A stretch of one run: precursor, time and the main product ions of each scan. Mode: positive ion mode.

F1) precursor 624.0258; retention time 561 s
mass = 393.966 415.967 455.982 475.987 477.982 539.999 558.009 622.022 624.026
norm. int. = 0.04 0.03 0.04 0.03 0.06 0.13 0.06 1.00 0.04

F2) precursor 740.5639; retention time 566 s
mass = 126.053 146.984 149.134 156.138 161.133 168.067 184.076 186.076 204.086 245.228 263.238 264.251 264.273 265.248 292.110 306.288 319.260 337.278 506.364 601.533 603.543 603.606 604.539 604.611 605.550 681.493 682.495 683.499
norm. int. = 0.11 0.06 0.08 0.06 0.05 0.06 0.56 0.06 0.07 0.07 0.11 0.08 0.11 0.05 0.07 0.20 0.08 0.05 0.06 0.07 1.00 0.08 0.08 0.05 0.05 0.16 0.08 0.08

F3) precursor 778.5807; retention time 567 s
mass = 109.108 111.115 146.984 175.148 184.076 185.076 264.271 265.282 274.098 307.298 313.286 363.294 387.294 388.293 389.308 392.299 502.338 575.505 577.529 591.542 597.488 598.563 599.508 633.573 634.604 721.488 723.496 778.592
norm. int. = 0.13 0.12 0.96 0.14 1.00 0.19 0.11 0.12 0.12 0.10 0.11 0.10 0.35 0.18 0.10 0.15 0.14 0.21 0.37 0.14 0.28 0.18 0.30 0.11 0.11 0.16 0.29 0.32

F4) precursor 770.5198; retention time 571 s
mass = 91.048 109.095 111.111 120.959 146.972 149.070 155.004 164.001 184.061 185.065 188.133 194.987 255.143 267.257 280.216 304.262 331.266 341.283 529.140 575.467 627.495 628.497 629.512 630.513 631.524 632.548 633.548 770.509
norm. int. = 0.04 0.07 0.04 0.06 0.08 0.04 0.07 0.07 1.00 0.09 0.04 0.04 0.04 0.05 0.06 0.04 0.06 0.08 0.04 0.05 0.16 0.08 0.63 0.28 0.05 0.06 0.07 0.04

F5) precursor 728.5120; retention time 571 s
mass = 109.094 121.093 123.106 135.110 138.051 146.978 154.999 180.035 184.060 187.064 285.995 308.272 337.253 338.257 339.268 340.271 354.270 390.255 391.265 392.263 393.267 445.375 462.210 506.333 587.502 591.497 643.233 726.479
norm. int. = 0.10 0.24 0.10 0.19 0.09 0.09 0.12 0.10 0.52 0.09 0.09 0.13 1.00 0.13 0.83 0.19 0.09 0.20 0.10 0.36 0.13 0.11 0.11 0.18 0.10 0.12 0.14 0.10

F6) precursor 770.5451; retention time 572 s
mass = 121.097 131.077 132.094 146.977 164.000 168.043 171.915 173.132 184.067 185.074 194.999 239.227 267.258 289.240 332.283 333.298 341.294 389.294 463.207 565.501 626.500 627.517 628.514 629.530 630.535 631.532 767.542
norm. int. = 0.04 0.04 0.03 0.12 0.04 0.03 0.03 0.03 1.00 0.09 0.04 0.04 0.03 0.04 0.03 0.04 0.13 0.03 0.03 0.05 0.03 0.11 0.10 0.32 0.17 0.10 0.03

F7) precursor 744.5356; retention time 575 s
mass = 95.083 109.100 184.069 263.231 267.262 306.272 339.279 341.294 603.519 604.523 605.526 682.464 741.548
norm. int. = 0.03 0.03 0.48 0.08 0.09 0.08 0.04 0.04 1.00 0.46 0.11 0.04 0.03

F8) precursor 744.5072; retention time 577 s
mass = 95.078 109.095 121.093 123.108 133.089 184.062 263.220 265.235 267.250 306.261 307.266 337.252 339.270 341.280 603.497 604.500 605.506 606.510
norm. int. = 0.03 0.06 0.04 0.04 0.03 0.44 0.08 0.03 0.07 0.05 0.04 0.10 0.03 0.05 1.00 0.48 0.12 0.04

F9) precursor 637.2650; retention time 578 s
mass = 147.109 151.008 163.006 239.033 337.003 339.008 393.062 394.068 395.071 469.088 470.095 525.148 526.151 581.207 582.208 583.213 637.264
norm. int. = 0.11 0.04 0.05 0.09 0.31 0.04 0.35 0.09 0.04 0.13 0.03 0.51 0.14 1.00 0.34 0.06 0.38

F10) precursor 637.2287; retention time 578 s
mass = 147.099 239.018 336.983 337.987 393.039 394.043 469.060 525.116 526.120 527.120 581.173 582.176 583.176 637.228
norm. int. = 0.10 0.06 0.40 0.04 0.38 0.06 0.10 0.42 0.13 0.03 1.00 0.31 0.06 0.31

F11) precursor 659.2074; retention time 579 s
mass = 126.047 130.936 138.046 147.104 184.054 185.063 186.057 240.027 261.083 264.234 314.970 334.066 391.114 394.043 436.314 438.180 451.097 471.122 502.322 525.113 526.123 582.171 583.180 584.173 637.224 638.229 639.229 659.207
norm. int. = 0.01 0.01 0.01 0.01 0.01 0.01 0.01 0.01 0.01 0.02 0.01 0.01 0.02 0.01 0.01 0.01 0.01 0.01 0.01 0.01 0.02 0.01 0.03 0.02 0.01 0.01 0.03 1.00

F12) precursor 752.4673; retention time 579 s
mass = 95.075 114.075 118.072 119.072 135.102 147.098 149.079 175.128 184.051 185.054 186.054 203.154 204.159 269.193 270.192 294.280 307.264 308.267 361.230 362.234 363.234 389.261 392.243 577.452 611.458 612.466 613.479 638.227
norm. int. = 0.06 0.19 0.20 0.08 0.06 0.06 0.07 0.06 0.66 0.16 0.07 0.15 0.06 0.11 0.07 0.06 0.20 0.10 1.00 0.28 0.09 0.11 0.30 0.09 0.09 0.12 0.14 0.07

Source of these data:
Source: Homo sapiens
MS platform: maXis
Preparation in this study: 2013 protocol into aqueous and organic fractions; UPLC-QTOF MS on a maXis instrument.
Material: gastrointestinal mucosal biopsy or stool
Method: organic extract, maXis
Title: Human dataset
Tags: Human, Gastrointestinal tract
MassIVE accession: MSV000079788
